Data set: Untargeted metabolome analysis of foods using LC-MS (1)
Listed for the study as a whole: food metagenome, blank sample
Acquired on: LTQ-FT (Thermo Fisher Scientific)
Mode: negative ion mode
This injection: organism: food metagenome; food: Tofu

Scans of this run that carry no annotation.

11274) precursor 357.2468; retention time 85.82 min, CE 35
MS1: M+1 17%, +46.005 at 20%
# Main peaks
339.3185 341.2977
# Other peaks
323.2815 299.3455 285.2460 229.0782 313.2547 215.1761 315.3476 201.0048 271.3016 321.3201 243.2301 227.2232

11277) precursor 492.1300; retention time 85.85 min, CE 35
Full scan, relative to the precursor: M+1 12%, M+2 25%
# Main peaks
456.2534 454.2204 455.2509

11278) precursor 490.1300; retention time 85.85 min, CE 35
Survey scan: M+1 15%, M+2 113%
# Main peaks
454.2125

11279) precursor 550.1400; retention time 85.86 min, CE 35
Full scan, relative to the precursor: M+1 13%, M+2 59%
# Main peaks
454.3019 219.8714 514.1094
# Other peaks
201.8213 166.8181 452.4174 504.3153 531.4695 453.1653 511.3834 217.8050

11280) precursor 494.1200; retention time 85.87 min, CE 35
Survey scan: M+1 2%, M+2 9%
# Main peaks
456.2437 458.2607 457.2382
# Other peaks
455.2688 479.2403 447.2405

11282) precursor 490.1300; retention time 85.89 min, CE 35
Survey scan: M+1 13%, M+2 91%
# Main peaks
454.1925
# Other peaks
452.2687

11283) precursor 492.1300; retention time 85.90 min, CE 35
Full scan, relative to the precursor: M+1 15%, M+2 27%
# Main peaks
456.2624 454.2317 455.4078

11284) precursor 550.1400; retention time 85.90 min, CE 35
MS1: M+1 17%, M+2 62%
# Main peaks
454.1956 219.8804 514.2480
# Other peaks
201.8607 531.3115 506.3272 504.3121 512.3158

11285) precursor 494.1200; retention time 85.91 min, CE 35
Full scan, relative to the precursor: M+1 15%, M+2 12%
# Main peaks
456.3256 458.2968 457.2477 455.4090
# Other peaks
479.4885 475.5451 476.4983

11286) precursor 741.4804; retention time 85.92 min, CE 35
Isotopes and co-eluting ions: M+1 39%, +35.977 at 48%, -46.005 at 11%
# Main peaks
695.2717 710.4249 723.2448 543.4626 734.1588 680.2825 399.2599 403.0653 732.0539 606.4894 456.1967 698.1675
# Other peaks
685.1016 691.5922 545.2993 726.7006 697.0918 553.2442 698.8785 683.5873 700.5688 352.3556

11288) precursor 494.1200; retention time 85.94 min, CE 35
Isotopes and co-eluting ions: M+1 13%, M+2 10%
# Main peaks
456.2715 458.2143 457.2461
# Other peaks
455.2481 475.6906 459.1406 449.4663

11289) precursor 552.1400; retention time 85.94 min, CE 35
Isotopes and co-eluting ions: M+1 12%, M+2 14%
# Main peaks
456.2291 221.8849 455.3536 516.1165 219.9101 514.2315
# Other peaks
203.8607 515.3814 220.9099 508.2108 454.4430 533.9438 533.1926 268.1619 478.5209 202.8108 201.7885 505.7228 492.0578 420.0116 506.6602 447.4980

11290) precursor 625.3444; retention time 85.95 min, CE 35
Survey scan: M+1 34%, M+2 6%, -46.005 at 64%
# Main peaks
579.3091
# Other peaks
578.6923 590.4440 587.4794 571.3292 606.9154 607.6050 555.5765 313.2875 537.4048 581.3000 190.9999 330.2081

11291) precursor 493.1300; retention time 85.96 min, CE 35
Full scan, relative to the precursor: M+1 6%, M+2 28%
# Main peaks
456.2961 457.2604 454.2665 455.2838
# Other peaks
458.2416 475.5050 474.6790

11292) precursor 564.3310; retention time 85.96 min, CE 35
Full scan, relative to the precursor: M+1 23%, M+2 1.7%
# Main peaks
504.3298 505.3298
# Other peaks
529.2408 547.1036 279.3076

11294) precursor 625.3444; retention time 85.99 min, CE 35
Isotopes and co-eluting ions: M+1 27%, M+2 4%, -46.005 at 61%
# Main peaks
579.2119
# Other peaks
606.6680 607.5224 305.3078 341.0572 581.7120

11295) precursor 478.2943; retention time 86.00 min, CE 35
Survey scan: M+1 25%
# Main peaks
281.3285
# Other peaks
460.2220

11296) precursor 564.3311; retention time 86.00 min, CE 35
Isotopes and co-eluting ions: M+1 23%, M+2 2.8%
# Main peaks
504.3544 505.3027
# Other peaks
521.2930 529.3561 469.2372

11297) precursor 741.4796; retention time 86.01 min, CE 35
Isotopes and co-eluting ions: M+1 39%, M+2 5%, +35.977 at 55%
# Main peaks
694.9615 723.4130 458.3528 683.9296
# Other peaks
310.9130 285.9831 529.2621 612.4446 678.9225 465.5580 722.4420 569.8522 713.0018 440.8630 362.9605 459.1343 447.3627 651.1501 683.0925 677.0275 496.8608 483.5364

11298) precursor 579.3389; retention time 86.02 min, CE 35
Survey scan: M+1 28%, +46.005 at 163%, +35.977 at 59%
# Main peaks
341.1870 323.1171
# Other peaks
543.1818 255.2711 533.3419 483.2657 561.2845 562.2432 557.2375 478.4479 547.7596 269.2669

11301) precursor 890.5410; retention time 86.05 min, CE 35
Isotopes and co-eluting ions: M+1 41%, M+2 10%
# Main peaks
830.5330 844.6265 759.4265
# Other peaks
844.0248 854.4218 831.4691

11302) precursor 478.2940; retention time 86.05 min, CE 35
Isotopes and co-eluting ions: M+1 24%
# Main peaks
281.2679
# Other peaks
442.2862 440.1913

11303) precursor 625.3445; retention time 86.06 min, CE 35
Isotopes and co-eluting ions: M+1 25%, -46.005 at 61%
# Main peaks
579.2777
# Other peaks
607.1590 605.0333 553.5715 583.2875 582.4609 341.2701 529.2058 535.5970 562.7375 566.1406 331.1768 523.9270 589.3101 593.8575 387.4015 588.4626

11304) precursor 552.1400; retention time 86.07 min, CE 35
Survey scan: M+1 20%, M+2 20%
# Main peaks
456.2532 221.9310 455.2911 219.8997 508.2823
# Other peaks
203.8129 516.1858 514.2871 221.0118 506.3405 454.2042 515.3675 534.3962 533.2188 478.0958 509.2814 507.2213 537.5421 436.3401 524.3054

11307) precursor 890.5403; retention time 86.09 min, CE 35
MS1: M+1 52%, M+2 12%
# Main peaks
830.5327 844.5252
# Other peaks
759.5143 843.7401 826.3679 852.3896 880.9372 831.5698

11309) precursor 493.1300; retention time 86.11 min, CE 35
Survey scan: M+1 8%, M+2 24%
# Main peaks
456.2244 457.2193 454.2867 455.3258
# Other peaks
458.2773

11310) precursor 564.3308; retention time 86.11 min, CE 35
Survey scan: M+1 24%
# Main peaks
504.3274 505.3025
# Other peaks
521.1829 519.1516 491.1348 529.2465 546.9005 469.5671

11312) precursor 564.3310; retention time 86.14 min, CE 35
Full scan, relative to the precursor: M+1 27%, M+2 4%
# Main peaks
504.3015
# Other peaks
279.2850

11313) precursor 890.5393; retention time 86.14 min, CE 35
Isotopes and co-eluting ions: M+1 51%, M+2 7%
# Main peaks
830.5385 844.5578
# Other peaks
759.4196 854.3622 852.4322 773.3212 785.5871

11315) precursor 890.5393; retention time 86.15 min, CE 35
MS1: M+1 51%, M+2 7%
# Main peaks
831.6032 845.5035 830.9015
# Other peaks
760.5268 786.6591 751.9921 759.3649 844.4202 873.7712 864.1072 853.4752 660.4717 773.8527 651.3759 829.4216 741.6526 329.3377 876.5878

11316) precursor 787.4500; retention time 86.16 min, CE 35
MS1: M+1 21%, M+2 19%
# Main peaks
456.2523 457.3108
# Other peaks
699.4339 454.3619 455.2664 700.4471 751.5697 750.6583 749.6772 647.2479 311.3811 508.3720 748.5343 441.4841 417.2285 769.2765 603.7618 508.9925 672.8932 280.1915 740.9105 492.3690

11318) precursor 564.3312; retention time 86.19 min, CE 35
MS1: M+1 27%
# Main peaks
504.3212
# Other peaks
279.2075

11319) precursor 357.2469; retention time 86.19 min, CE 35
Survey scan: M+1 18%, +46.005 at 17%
# Main peaks
339.2984
# Other peaks
341.3338 323.1976 313.1778 285.3040 243.1241 257.2150 299.3464 215.0876 271.2043 185.0505 187.1234 315.3021 199.0766

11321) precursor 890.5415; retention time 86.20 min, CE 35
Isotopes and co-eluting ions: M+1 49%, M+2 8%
# Main peaks
831.5288 830.4774 759.5494 845.4030
# Other peaks
760.5652 844.4745 854.3998 701.2051 642.5182 774.8434 832.4484 293.2538 561.1627 660.4576 723.7153 855.4748

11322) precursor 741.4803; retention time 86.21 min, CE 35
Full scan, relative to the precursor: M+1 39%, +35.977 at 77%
# Main peaks
695.4828 694.7150 399.2742 384.9692 709.5920 501.2706 705.3976 703.6688 724.9476 310.7240 603.4086 635.3228 343.2560 722.3952 430.9904 681.7774 403.0990 679.1213 696.2067 631.3288
# Other peaks
677.3807 458.3445

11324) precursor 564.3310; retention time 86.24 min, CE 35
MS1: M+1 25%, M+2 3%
# Main peaks
504.4073
# Other peaks
279.3509

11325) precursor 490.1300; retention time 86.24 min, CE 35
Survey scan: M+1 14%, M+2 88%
# Main peaks
454.2512
# Other peaks
471.0760

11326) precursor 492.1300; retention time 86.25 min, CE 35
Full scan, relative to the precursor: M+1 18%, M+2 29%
# Main peaks
456.3150 454.1893
# Other peaks
455.3428 474.3145 457.2293

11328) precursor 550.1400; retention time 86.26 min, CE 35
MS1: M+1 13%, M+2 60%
# Main peaks
454.1027 219.9484 514.2822
# Other peaks
201.9058 512.1470 512.9106 532.2491 479.1364 505.1686 531.4260 535.4609 506.3085 243.8694 534.6075 480.2165 504.0587 403.1560 532.9775 476.3847 339.3367 255.2943

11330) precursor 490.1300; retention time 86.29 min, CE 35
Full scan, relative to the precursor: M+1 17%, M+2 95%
# Main peaks
454.1934
# Other peaks
443.8333

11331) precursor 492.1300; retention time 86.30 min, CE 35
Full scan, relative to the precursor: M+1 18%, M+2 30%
# Main peaks
456.2332 454.2169 455.2549

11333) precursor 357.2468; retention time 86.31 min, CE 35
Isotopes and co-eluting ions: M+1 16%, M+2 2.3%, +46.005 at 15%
# Main peaks
339.2512
# Other peaks
341.3184 323.3298 299.3289 285.2980 313.1708 271.2868 297.1238 215.0204 257.1582

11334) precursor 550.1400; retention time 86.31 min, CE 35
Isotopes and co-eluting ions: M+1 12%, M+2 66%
# Main peaks
454.2664 219.8955 514.2797
# Other peaks
201.7696 513.3632 532.0837 504.3665 512.2320

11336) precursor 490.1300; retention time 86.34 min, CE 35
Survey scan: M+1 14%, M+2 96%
# Main peaks
454.2111
# Other peaks
452.2089

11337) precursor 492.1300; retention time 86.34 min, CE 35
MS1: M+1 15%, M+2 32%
# Main peaks
456.2523 454.2404
# Other peaks
455.3371 473.4609

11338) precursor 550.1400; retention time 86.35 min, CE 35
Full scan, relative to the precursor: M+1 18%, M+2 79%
# Main peaks
454.2903 219.9122 514.2886
# Other peaks
201.8586 532.0871 513.5058 505.3787 367.2833 511.3656 534.0870

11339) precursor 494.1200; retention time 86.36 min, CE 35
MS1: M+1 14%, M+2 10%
# Main peaks
456.2511 458.2159 457.2410 455.4963
# Other peaks
476.1982 475.3103 449.5315 479.0146

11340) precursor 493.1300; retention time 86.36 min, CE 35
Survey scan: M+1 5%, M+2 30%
# Main peaks
456.2483 457.2339 454.2555 455.2074
# Other peaks
458.2595 475.5204 476.5355 474.1937 449.2635

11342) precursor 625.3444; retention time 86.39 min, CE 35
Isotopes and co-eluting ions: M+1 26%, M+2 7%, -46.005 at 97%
# Main peaks
579.3821
# Other peaks
578.7739 606.9178 589.3396 581.5150 583.2531

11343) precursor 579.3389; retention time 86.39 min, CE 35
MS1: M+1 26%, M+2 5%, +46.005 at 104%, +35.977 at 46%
# Main peaks
341.1578 323.1799 255.2086
# Other peaks
561.2021 296.9306 543.2772 533.0718

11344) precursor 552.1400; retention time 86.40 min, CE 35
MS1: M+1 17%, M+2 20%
# Main peaks
221.9192 456.2353 515.8694 514.3195 221.1536 219.8333 455.1800
# Other peaks
534.4451 203.8740 516.5090 454.2934 507.4931 478.3113 203.2062 533.2606 506.3537 417.4273 510.3145 535.4231 243.7511 267.1796 433.0315

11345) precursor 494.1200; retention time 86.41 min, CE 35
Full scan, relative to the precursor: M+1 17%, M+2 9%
# Main peaks
456.2461 458.1755 457.2188
# Other peaks
455.3273 450.0424 476.6917 475.3553

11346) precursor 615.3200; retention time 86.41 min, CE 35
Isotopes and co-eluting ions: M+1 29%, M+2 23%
# Main peaks
579.1590 341.2511 323.2342
# Other peaks
596.9674 532.0397 543.4500 277.2844 569.1392 178.9704 416.9246 579.8005 215.0415 278.3368

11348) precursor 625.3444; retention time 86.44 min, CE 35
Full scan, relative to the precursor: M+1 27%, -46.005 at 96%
# Main peaks
579.3403
# Other peaks
589.4409 606.5025 607.4002 565.3971

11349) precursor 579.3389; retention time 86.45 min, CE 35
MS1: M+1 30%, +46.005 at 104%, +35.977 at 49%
# Main peaks
341.2477 323.0621 255.3062
# Other peaks
269.3353 297.1259 535.4981 534.8900

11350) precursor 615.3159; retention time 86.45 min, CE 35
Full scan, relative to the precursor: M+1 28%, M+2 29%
# Main peaks
579.3010 341.2129
# Other peaks
323.1539 569.3234 540.6843 277.2280 215.0428 555.3096 552.1342 559.5297

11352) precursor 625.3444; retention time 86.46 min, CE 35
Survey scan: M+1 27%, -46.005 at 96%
# Main peaks
580.3881
# Other peaks
579.6839 582.1789 607.4301 609.7723 590.2440 345.1793 428.1742 441.4064 601.8621 495.5475

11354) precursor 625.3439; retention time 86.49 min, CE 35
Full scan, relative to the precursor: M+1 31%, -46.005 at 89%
# Main peaks
579.2782

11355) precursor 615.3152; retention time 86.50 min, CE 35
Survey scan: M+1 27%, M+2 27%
# Main peaks
579.2253 341.1844
# Other peaks
323.1389 596.0040 579.9566 569.3430 552.6155 417.2377

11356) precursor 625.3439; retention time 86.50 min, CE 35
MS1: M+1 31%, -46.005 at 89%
# Main peaks
580.2346 579.3684
# Other peaks
607.6483 429.8514 589.9509 608.4276

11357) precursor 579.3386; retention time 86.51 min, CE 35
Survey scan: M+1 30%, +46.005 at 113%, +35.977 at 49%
# Main peaks
341.1212 255.2474 323.0868
# Other peaks
342.1381 324.1988 256.2584 178.8432 296.9106

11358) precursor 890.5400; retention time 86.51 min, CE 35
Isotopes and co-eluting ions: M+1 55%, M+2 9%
# Main peaks
830.5415 844.3854 759.5434
# Other peaks
852.5460 826.3660 773.5627

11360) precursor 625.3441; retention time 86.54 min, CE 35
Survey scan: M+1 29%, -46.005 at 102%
# Main peaks
580.3789 579.3900
# Other peaks
608.1107 583.4162 535.9140 507.5632 400.3284 558.6933 404.9505
